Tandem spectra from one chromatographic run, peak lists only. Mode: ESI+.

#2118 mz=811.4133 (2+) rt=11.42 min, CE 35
[736.7879, 100]
[680.2267, 44]
[737.5530, 25]
[788.3944, 18]
[1165.5798, 14]
[666.1730, 12]
[681.0008, 12]
[722.8154, 11]
[1164.5430, 9]
[793.6524, 7]
[1222.5764, 6]
[728.0637, 4]
[723.5541, 4]
[1166.5513, 4]

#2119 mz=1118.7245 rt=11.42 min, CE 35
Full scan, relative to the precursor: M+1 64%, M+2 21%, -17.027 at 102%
[948.7725, 100]

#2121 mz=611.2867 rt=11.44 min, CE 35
[449.2724, 100]
[398.2504, 98]
[448.2831, 48]
[397.2460, 43]
[578.2667, 30]
[450.2795, 21]
[399.3477, 20]
[195.0807, 15]
[437.2085, 13]
[366.2555, 12]
[369.2879, 11]
[579.3185, 10]
[436.3289, 8]
[365.2551, 7]

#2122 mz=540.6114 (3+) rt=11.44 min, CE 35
[736.3457, 100]
[523.0370, 34]
[680.2630, 34]
[513.3647, 29]
[468.1901, 24]
[491.2601, 18]
[740.1724, 17]
[442.9783, 14]
[525.4531, 14]
[484.4843, 13]
[378.4630, 13]
[221.2955, 11]
[522.0356, 10]
[450.5054, 9]

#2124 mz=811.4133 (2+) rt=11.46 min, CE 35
[737.0102, 100]
[680.1960, 55]
[736.3583, 45]
[788.1891, 20]
[722.7144, 17]
[1165.6090, 16]
[1164.5778, 14]
[666.3677, 13]
[680.9796, 12]
[789.0307, 8]
[1222.6084, 7]
[793.2585, 7]
[1066.4895, 7]
[794.1127, 6]

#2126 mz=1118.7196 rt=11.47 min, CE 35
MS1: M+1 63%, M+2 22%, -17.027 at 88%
[1007.7753, 100]

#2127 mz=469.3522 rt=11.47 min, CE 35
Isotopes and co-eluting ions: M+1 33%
[450.9467, 100]
[370.8767, 87]
[295.1562, 85]
[423.5164, 60]
[441.0288, 54]
[303.2913, 52]
[337.1852, 48]
[327.0754, 35]
[405.0712, 34]
[250.9166, 28]
[309.2723, 28]
[442.1724, 26]
[428.0684, 22]
[326.1129, 21]

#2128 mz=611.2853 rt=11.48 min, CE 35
[398.2531, 100]
[449.2196, 99]
[397.2769, 45]
[448.2242, 44]
[578.1899, 34]
[450.2897, 21]
[399.2761, 20]
[437.2056, 17]
[195.0649, 15]
[366.2156, 12]
[369.2217, 9]
[579.3391, 8]
[436.1782, 8]
[196.1484, 7]

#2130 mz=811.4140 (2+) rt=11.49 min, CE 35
[736.7218, 100]
[680.4781, 46]
[737.4883, 30]
[788.2409, 23]
[679.8504, 16]
[1165.5099, 15]
[1164.5474, 15]
[666.1943, 12]
[722.7446, 11]
[793.7454, 8]
[1222.5483, 7]
[1221.5156, 6]
[1166.5425, 5]
[788.9177, 5]

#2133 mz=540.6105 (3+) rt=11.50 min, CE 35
[736.3452, 100]
[523.7003, 38]
[498.0257, 32]
[522.8650, 30]
[531.4246, 27]
[709.0502, 22]
[491.3304, 21]
[409.8641, 20]
[358.8285, 17]
[382.1367, 14]
[441.8168, 12]
[1176.6437, 11]
[412.1363, 11]
[667.9883, 10]

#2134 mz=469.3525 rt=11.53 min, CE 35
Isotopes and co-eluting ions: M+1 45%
[422.9736, 100]
[452.0783, 44]
[361.1821, 31]
[377.3129, 30]
[372.1192, 24]
[221.8471, 23]
[284.2609, 21]
[378.7060, 20]
[401.2773, 18]
[334.8663, 15]
[408.9855, 12]
[451.2164, 10]
[427.8305, 10]
[379.8277, 10]

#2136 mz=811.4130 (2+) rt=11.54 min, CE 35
[736.6747, 100]
[680.5405, 39]
[737.4324, 23]
[679.8214, 16]
[1165.5435, 15]
[788.2772, 15]
[1164.5924, 13]
[723.1279, 12]
[666.1713, 12]
[793.6785, 10]
[1066.5016, 8]
[1222.5693, 6]
[789.0123, 6]
[722.3253, 5]

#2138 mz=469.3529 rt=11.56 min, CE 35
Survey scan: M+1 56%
[450.9016, 100]
[370.0007, 44]
[441.3756, 35]
[353.2953, 33]
[425.2271, 22]
[426.0734, 21]
[402.3836, 21]
[410.3087, 20]
[380.2031, 19]
[419.3304, 18]
[423.0930, 17]
[437.1899, 15]
[339.8823, 12]
[396.0189, 10]

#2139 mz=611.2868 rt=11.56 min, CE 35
[449.2293, 100]
[398.2876, 87]
[397.3011, 41]
[448.2262, 37]
[450.1962, 24]
[578.3336, 23]
[399.2700, 23]
[195.1653, 14]
[366.2048, 12]
[437.1562, 12]
[369.2327, 12]
[579.3881, 9]
[196.1040, 7]
[368.2031, 6]

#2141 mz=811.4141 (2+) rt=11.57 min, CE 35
[737.0546, 100]
[680.1829, 65]
[736.3342, 28]
[788.2906, 23]
[1165.5938, 18]
[681.0001, 17]
[666.5261, 13]
[722.7490, 13]
[793.6225, 13]
[1164.5015, 12]
[1065.5670, 8]
[1222.4949, 8]
[723.5123, 7]
[665.8220, 7]

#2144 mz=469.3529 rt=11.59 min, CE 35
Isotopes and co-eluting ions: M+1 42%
[432.9735, 100]
[451.0792, 96]
[309.2427, 71]
[425.2602, 60]
[371.0881, 26]
[323.2732, 26]
[283.1370, 26]
[444.7176, 26]
[398.0504, 22]
[389.7761, 22]
[293.8414, 20]
[335.2475, 15]
[451.9045, 15]
[339.0478, 15]

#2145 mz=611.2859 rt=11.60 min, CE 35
[449.2260, 100]
[398.2770, 100]
[397.2844, 48]
[448.2374, 43]
[578.2344, 34]
[450.2607, 17]
[399.2679, 17]
[195.1584, 13]
[366.2175, 12]
[437.2380, 11]
[369.2223, 9]
[579.2946, 9]
[196.1680, 7]
[436.2109, 7]

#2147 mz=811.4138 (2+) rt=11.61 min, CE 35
[736.6390, 100]
[680.5533, 35]
[737.5455, 22]
[679.8351, 21]
[1164.4714, 14]
[788.5823, 14]
[666.1158, 13]
[1165.5464, 13]
[723.1119, 8]
[787.8168, 8]
[1065.5078, 8]
[793.1711, 6]
[1222.5303, 5]
[722.4052, 5]

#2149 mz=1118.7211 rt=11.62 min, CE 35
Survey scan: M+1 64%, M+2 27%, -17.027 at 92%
[485.3465, 100]

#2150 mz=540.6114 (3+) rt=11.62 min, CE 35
[736.7176, 100]
[737.4395, 21]
[509.7872, 18]
[521.0283, 9]
[442.9282, 9]
[626.4457, 9]
[497.9526, 6]
[349.1796, 5]
[484.1143, 5]
[375.5767, 5]
[679.8283, 4]
[759.2194, 4]
[481.9069, 3]
[995.2973, 3]

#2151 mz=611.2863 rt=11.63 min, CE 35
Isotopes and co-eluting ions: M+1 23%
[449.2343, 100]
[398.3120, 98]
[397.2889, 44]
[448.2436, 39]
[578.2189, 35]
[450.1923, 17]
[399.2820, 15]
[195.1166, 13]
[366.2190, 12]
[437.2408, 11]
[369.2823, 9]
[436.2638, 8]
[196.1499, 7]
[579.3498, 7]

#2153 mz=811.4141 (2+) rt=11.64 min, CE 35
[736.9755, 100]
[680.1183, 54]
[736.3079, 37]
[788.5238, 19]
[680.9390, 18]
[1164.5505, 15]
[1165.5374, 14]
[722.6428, 13]
[666.4928, 11]
[793.2354, 10]
[1065.5508, 8]
[665.7460, 7]
[1066.4485, 7]
[787.7989, 6]

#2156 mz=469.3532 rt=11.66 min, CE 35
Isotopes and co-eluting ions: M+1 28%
[450.9937, 100]
[376.8433, 64]
[452.0028, 27]
[193.1042, 26]
[354.1017, 26]
[244.1378, 25]
[315.9927, 23]
[440.9567, 20]
[379.1617, 17]
[333.1545, 17]
[353.1313, 17]
[466.7464, 16]
[385.2496, 16]
[434.0550, 14]

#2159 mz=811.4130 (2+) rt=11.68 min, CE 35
[736.6702, 100]
[680.1772, 53]
[737.4304, 22]
[788.2548, 16]
[666.1984, 14]
[1165.5731, 14]
[1164.5613, 13]
[793.5959, 13]
[722.7415, 12]
[681.0533, 12]
[1222.6230, 7]
[788.9872, 7]
[1065.4700, 6]
[1066.5698, 6]

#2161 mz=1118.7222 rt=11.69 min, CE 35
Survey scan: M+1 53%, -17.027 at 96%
[1004.2390, 100]

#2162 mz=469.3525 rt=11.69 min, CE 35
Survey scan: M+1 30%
[409.2291, 100]
[423.2061, 83]
[451.0597, 59]
[213.1746, 56]
[355.1189, 51]
[371.2078, 51]
[336.7267, 42]
[331.2717, 39]
[428.1029, 35]
[379.3463, 34]
[433.1097, 33]
[288.0662, 22]
[401.7986, 17]
[452.5024, 17]

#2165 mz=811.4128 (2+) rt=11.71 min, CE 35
[736.5978, 100]
[680.6691, 36]
[788.1492, 24]
[679.8284, 23]
[737.4559, 20]
[1164.5796, 14]
[1165.5819, 14]
[666.1406, 12]
[723.0898, 10]
[1221.6289, 8]
[1065.5134, 7]
[793.8210, 7]
[789.1696, 7]
[722.3797, 5]

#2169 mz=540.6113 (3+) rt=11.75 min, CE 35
[831.0947, 100]
[528.8738, 85]
[736.4352, 55]
[512.4197, 53]
[338.8964, 42]
[437.2484, 41]
[445.1791, 34]
[522.0738, 27]
[341.0878, 25]
[326.2224, 23]
[367.0381, 22]
[327.3137, 20]
[501.0802, 19]
[609.4258, 18]

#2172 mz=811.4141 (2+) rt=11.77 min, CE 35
[736.7521, 100]
[680.4758, 46]
[737.4345, 25]
[788.4615, 21]
[679.8353, 19]
[1165.5259, 16]
[666.3267, 13]
[722.7989, 12]
[1164.4889, 7]
[793.7335, 7]
[1166.4368, 7]
[1065.6844, 7]
[723.5040, 6]
[1222.5850, 5]

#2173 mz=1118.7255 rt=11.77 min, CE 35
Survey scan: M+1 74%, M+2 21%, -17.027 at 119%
[962.7615, 100]

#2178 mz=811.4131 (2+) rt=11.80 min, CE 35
[736.6527, 100]
[680.0922, 47]
[737.4688, 22]
[788.1352, 18]
[722.7688, 14]
[1164.5459, 14]
[666.0503, 12]
[793.6923, 10]
[1165.5935, 10]
[680.9661, 9]
[1065.4927, 7]
[1221.5934, 6]
[801.7386, 5]
[1222.6168, 5]

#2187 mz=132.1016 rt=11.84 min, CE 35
[86.1107, 100]

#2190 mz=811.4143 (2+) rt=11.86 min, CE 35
[736.6342, 100]
[680.1434, 58]
[737.4695, 31]
[1165.4883, 16]
[666.2848, 16]
[788.1574, 14]
[1164.4746, 13]
[793.5909, 12]
[722.6609, 11]
[680.8828, 10]
[1065.4417, 7]
[788.8344, 6]
[727.9164, 6]
[1221.5066, 5]

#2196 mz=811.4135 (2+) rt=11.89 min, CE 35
[737.0368, 100]
[680.1198, 64]
[736.3419, 49]
[788.1656, 29]
[1165.6200, 19]
[681.0097, 17]
[1164.5668, 17]
[722.6486, 14]
[666.6096, 13]
[793.7056, 12]
[1221.6392, 8]
[1222.6536, 8]
[1066.5125, 7]
[665.8866, 7]

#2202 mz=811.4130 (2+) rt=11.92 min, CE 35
[736.6019, 100]
[680.5718, 36]
[679.7997, 26]
[737.4741, 20]
[788.1441, 19]
[1164.5551, 15]
[722.6921, 13]
[1165.5789, 12]
[666.0709, 11]
[793.6108, 9]
[1221.5618, 7]
[789.0915, 7]
[1065.4551, 6]
[1222.6196, 6]

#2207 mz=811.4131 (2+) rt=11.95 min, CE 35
[736.6263, 100]
[680.0717, 54]
[737.5253, 16]
[1164.5404, 16]
[788.5322, 14]
[666.1424, 14]
[722.5984, 13]
[1165.5214, 12]
[680.9797, 9]
[787.7809, 8]
[793.2452, 8]
[1065.5573, 7]
[1221.5530, 6]
[794.0563, 6]

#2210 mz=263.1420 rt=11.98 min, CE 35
[132.1073, 100]
[86.0890, 9]

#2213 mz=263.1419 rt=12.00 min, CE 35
[132.1166, 100]

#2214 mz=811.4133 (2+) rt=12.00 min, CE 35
[736.5768, 100]
[680.0793, 41]
[788.1479, 20]
[737.4759, 18]
[1164.5669, 15]
[1165.5586, 12]
[722.7245, 10]
[666.4680, 9]
[680.9479, 9]
[1065.4548, 7]
[801.6992, 6]
[1221.5764, 6]
[789.0958, 6]
[1222.5745, 5]

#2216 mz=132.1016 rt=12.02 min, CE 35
[86.1139, 100]

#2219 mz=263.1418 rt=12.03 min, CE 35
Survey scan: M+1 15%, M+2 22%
[132.1067, 100]
[86.1476, 9]

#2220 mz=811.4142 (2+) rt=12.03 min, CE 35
[736.9896, 100]
[736.3555, 81]
[680.0732, 79]
[788.2350, 30]
[1164.5793, 26]
[722.6646, 18]
[1165.5701, 16]
[793.1141, 13]
[680.9454, 13]
[665.8725, 11]
[1221.5325, 11]
[1065.4858, 11]
[666.6505, 11]
[1222.6217, 9]

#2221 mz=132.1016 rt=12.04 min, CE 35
[86.0992, 100]

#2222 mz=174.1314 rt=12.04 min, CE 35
[156.1191, 100]
[157.1309, 61]
[130.1602, 19]
[146.1042, 14]
[142.1505, 13]
[137.8231, 7]
[159.2076, 6]
[114.0442, 6]
[144.0926, 5]
[154.0164, 4]
[115.0542, 4]
[133.0809, 3]
[117.0111, 3]
[62.0875, 2]

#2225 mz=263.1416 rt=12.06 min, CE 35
[132.1397, 100]
[86.1333, 8]

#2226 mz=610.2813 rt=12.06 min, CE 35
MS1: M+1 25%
[448.2192, 100]
[397.2318, 92]
[449.3231, 27]
[398.3307, 25]
[577.2948, 23]
[195.0888, 14]
[436.1411, 12]
[365.2473, 12]
[368.2253, 11]
[578.3179, 10]
[236.1804, 7]
[366.2874, 4]
[592.1851, 4]
[224.1802, 3]

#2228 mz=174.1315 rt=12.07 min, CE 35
[156.0901, 100]
[130.0852, 28]
[132.1479, 23]
[133.0678, 10]
[159.1497, 8]
[118.1352, 6]
[131.0306, 6]
[154.0681, 6]
[139.1453, 5]
[147.0033, 4]
[146.0249, 4]
[144.1122, 4]
[118.9667, 3]
[86.0472, 2]

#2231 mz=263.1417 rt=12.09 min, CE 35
[132.1458, 100]
[86.0998, 8]

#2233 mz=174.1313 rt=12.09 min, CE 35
[157.2010, 100]
[156.0910, 97]
[142.1455, 46]
[130.0757, 14]
[144.1229, 14]
[146.1752, 13]
[147.1563, 5]
[144.9873, 5]
[154.0863, 4]
[138.1766, 3]
[165.1169, 3]
[112.0978, 2]

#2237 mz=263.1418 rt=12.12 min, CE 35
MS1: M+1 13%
[132.1430, 100]
[86.1435, 8]

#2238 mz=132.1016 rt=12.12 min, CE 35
[86.1177, 100]

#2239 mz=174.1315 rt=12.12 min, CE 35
[157.2040, 100]
[156.0784, 96]
[146.1178, 32]
[118.0939, 23]
[114.0539, 12]
[153.8922, 11]
[120.9844, 9]
[165.1163, 6]
[100.1010, 6]
[89.9364, 4]
[129.0533, 3]

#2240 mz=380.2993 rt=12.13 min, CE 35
[311.8923, 100]
[249.1667, 14]

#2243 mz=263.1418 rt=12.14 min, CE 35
[132.1084, 100]
[86.2348, 10]

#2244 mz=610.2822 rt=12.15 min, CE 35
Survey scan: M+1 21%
[397.2552, 100]
[448.1591, 97]
[398.2272, 26]
[449.1921, 25]
[577.2922, 23]
[195.1384, 14]
[368.1734, 12]
[436.1986, 12]
[365.2509, 10]
[578.2923, 8]
[236.1500, 7]
[366.2349, 5]
[592.2703, 4]
[437.2338, 4]

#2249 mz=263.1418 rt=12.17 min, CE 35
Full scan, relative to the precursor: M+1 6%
[132.1399, 100]
[86.1167, 9]

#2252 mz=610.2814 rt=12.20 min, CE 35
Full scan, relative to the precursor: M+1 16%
[397.2613, 100]
[448.2189, 98]
[449.2377, 26]
[577.2658, 22]
[398.2884, 21]
[436.1135, 16]
[195.0748, 15]
[365.2213, 12]
[368.1764, 11]
[578.3307, 8]
[236.1685, 7]
[366.1848, 5]
[437.2708, 3]
[434.2366, 3]

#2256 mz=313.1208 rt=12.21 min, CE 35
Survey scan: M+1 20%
[182.0799, 100]
[165.1627, 3]

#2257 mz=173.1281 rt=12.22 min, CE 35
[156.1112, 100]
[145.1443, 27]
[155.1748, 25]
[131.1337, 14]
[129.1525, 10]
[132.1079, 10]
[110.1472, 5]
[77.0567, 3]
[103.1025, 3]
[162.9428, 3]

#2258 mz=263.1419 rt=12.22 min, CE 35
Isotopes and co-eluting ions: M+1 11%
[132.1254, 100]
[86.1504, 9]

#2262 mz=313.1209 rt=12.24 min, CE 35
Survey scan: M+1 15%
[182.1680, 100]
[165.1357, 3]

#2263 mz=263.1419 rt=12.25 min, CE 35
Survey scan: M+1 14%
[132.1383, 100]
[86.2346, 8]

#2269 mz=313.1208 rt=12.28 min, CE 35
[182.0912, 100]
[165.0385, 3]
[285.0686, 3]
[295.2027, 3]

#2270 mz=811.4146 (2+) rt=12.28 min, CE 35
[736.6456, 100]
[680.4852, 40]
[737.4641, 26]
[788.1771, 18]
[679.7845, 16]
[722.6606, 14]
[1164.5400, 13]
[666.4651, 13]
[1165.5861, 12]
[1222.5076, 6]
[801.6726, 6]
[1065.4744, 5]
[1221.5337, 5]
[793.2417, 5]

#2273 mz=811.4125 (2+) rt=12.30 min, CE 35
[736.6719, 100]
[680.5511, 31]
[737.4908, 26]
[679.9269, 24]
[788.3303, 20]
[1165.6282, 18]
[666.2554, 14]
[722.8284, 13]
[1164.5743, 12]
[794.0311, 10]
[1065.4210, 7]
[1222.5786, 7]
[793.3017, 6]
[788.9673, 6]

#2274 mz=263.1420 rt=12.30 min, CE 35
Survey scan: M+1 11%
[132.1547, 100]
[245.0686, 2]

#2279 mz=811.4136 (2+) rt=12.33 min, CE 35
[736.6352, 100]
[680.0953, 51]
[788.1761, 18]
[722.7305, 13]
[1165.5837, 13]
[737.4810, 13]
[666.1851, 13]
[1164.5670, 12]
[680.9413, 9]
[793.1622, 6]
[1065.4021, 6]
[789.0457, 6]
[801.7541, 6]
[1221.6246, 5]

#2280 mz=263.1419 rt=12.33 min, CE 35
[132.1009, 100]
[217.0484, 4]

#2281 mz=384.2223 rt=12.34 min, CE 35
[253.0232, 100]
[315.9887, 35]
[314.9318, 23]
[338.9691, 19]
[340.3133, 18]
[375.9407, 15]
[367.1603, 15]
[360.0391, 13]
[252.3072, 13]
[366.1329, 13]
[355.0557, 11]
[322.3387, 10]
[365.4055, 9]
[342.8681, 8]

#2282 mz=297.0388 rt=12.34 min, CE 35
[279.3172, 100]
[251.2298, 48]
[277.1411, 37]
[255.9632, 27]
[250.0046, 25]
[281.0956, 22]
[255.1662, 18]
[247.2256, 17]
[280.2838, 15]
[269.1542, 15]
[242.9678, 11]
[203.1111, 11]
[229.2601, 10]
[215.8938, 10]

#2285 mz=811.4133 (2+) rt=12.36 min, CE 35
[736.6291, 100]
[680.1144, 48]
[737.4981, 21]
[788.3779, 18]
[666.1341, 13]
[1164.5408, 12]
[722.6531, 11]
[1165.5575, 11]
[680.9819, 10]
[793.2480, 7]
[1221.6025, 6]
[1065.5273, 6]
[801.7040, 5]
[666.9995, 5]

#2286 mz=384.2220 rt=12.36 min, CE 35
[132.1029, 100]

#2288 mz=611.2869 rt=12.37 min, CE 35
[449.2769, 100]
[398.3058, 98]
[448.2683, 44]
[397.2610, 42]
[578.2877, 29]
[450.2702, 21]
[399.3698, 17]
[195.1384, 15]
[437.2117, 13]
[366.2090, 12]
[369.2896, 9]
[579.3847, 8]
[196.2012, 8]
[436.2302, 7]

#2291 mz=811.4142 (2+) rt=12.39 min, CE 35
[736.6191, 100]
[680.0711, 54]
[737.4433, 25]
[788.1841, 17]
[1164.5447, 16]
[666.1370, 13]
[1165.5933, 12]
[722.7115, 12]
[681.1080, 10]
[793.5830, 9]
[1221.7504, 7]
[1065.4990, 6]
[788.9971, 6]
[801.9269, 5]

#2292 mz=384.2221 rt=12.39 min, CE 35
[253.1526, 100]
[367.2257, 58]
[366.1220, 35]
[316.1329, 30]
[338.0751, 28]
[252.2403, 27]
[283.8970, 17]
[342.9976, 16]
[236.8846, 14]
[279.2462, 14]
[163.0690, 11]
[314.9745, 10]
[145.1135, 10]
[347.6854, 9]

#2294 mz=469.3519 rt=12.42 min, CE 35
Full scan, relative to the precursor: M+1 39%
[379.1306, 100]
[351.2148, 47]
[423.1381, 44]
[409.3029, 43]
[337.9839, 42]
[307.0305, 33]
[425.2062, 27]
[349.0446, 21]
[318.9650, 21]
[450.8980, 21]
[350.1971, 16]
[427.7691, 16]
[455.7309, 13]
[285.3510, 12]

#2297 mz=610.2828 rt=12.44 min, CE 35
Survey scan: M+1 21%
[448.2690, 100]
[397.2798, 96]
[398.2773, 27]
[449.2518, 21]
[577.2728, 20]
[195.0991, 14]
[436.1506, 14]
[365.2296, 11]
[368.1683, 11]
[578.3094, 8]
[236.2126, 7]
[366.2669, 5]
[592.2646, 4]
[434.1468, 3]

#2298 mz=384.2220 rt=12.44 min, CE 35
[132.1678, 100]
[253.0035, 3]

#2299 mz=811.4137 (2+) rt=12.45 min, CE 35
[736.6017, 100]
[680.0807, 49]
[788.1960, 20]
[737.3777, 14]
[666.0756, 14]
[1164.5896, 13]
[722.6380, 12]
[1165.5967, 11]
[1065.5054, 8]
[680.9799, 8]
[1221.5664, 6]
[727.7477, 5]
[793.1259, 5]
[801.7228, 5]

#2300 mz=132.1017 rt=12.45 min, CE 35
[86.1048, 100]

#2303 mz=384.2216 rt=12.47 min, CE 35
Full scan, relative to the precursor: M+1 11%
[132.0977, 100]
[253.1209, 2]

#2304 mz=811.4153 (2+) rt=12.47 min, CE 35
[736.6476, 100]
[680.1526, 52]
[737.4760, 25]
[788.1974, 16]
[1165.5725, 16]
[666.1428, 14]
[1164.5627, 12]
[722.6206, 11]
[680.9217, 10]
[793.7069, 8]
[728.1119, 6]
[1221.6316, 6]
[1066.5691, 5]
[788.8982, 5]

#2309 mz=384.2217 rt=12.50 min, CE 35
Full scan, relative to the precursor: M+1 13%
[253.1169, 100]
[163.0689, 18]
[217.0687, 6]
[315.9483, 4]
[293.0545, 3]
[293.9642, 2]

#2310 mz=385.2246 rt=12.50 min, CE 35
[132.1024, 100]
[133.1365, 59]
[253.9984, 5]
[367.9068, 2]
[366.9075, 2]

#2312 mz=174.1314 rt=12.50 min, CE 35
[153.8700, 100]
[162.9372, 25]
[162.0843, 10]
[157.1874, 8]
[156.0640, 5]
[145.0403, 4]
[128.1004, 3]
[132.1685, 2]

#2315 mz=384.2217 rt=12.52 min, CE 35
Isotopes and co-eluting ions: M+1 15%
[132.1047, 100]
[253.0386, 2]

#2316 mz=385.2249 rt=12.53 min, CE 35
[132.1346, 100]
[253.9966, 3]
[252.9030, 2]

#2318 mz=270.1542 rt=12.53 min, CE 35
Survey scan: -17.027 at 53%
[253.0197, 100]

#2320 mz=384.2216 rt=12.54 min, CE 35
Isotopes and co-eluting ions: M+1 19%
[132.1287, 100]
[253.0007, 3]

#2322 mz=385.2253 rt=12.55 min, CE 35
[132.1325, 100]
[133.1469, 53]
[367.0386, 5]
[254.0773, 2]

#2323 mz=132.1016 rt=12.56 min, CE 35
[86.1086, 100]

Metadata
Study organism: Brassica oleracea var. capitata
Acquired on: LTQ-FT (Thermo Fisher Scientific)
Run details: tissue: leaf; cultivar: T-767; organism: Brassica oleracea var. capitata
Study: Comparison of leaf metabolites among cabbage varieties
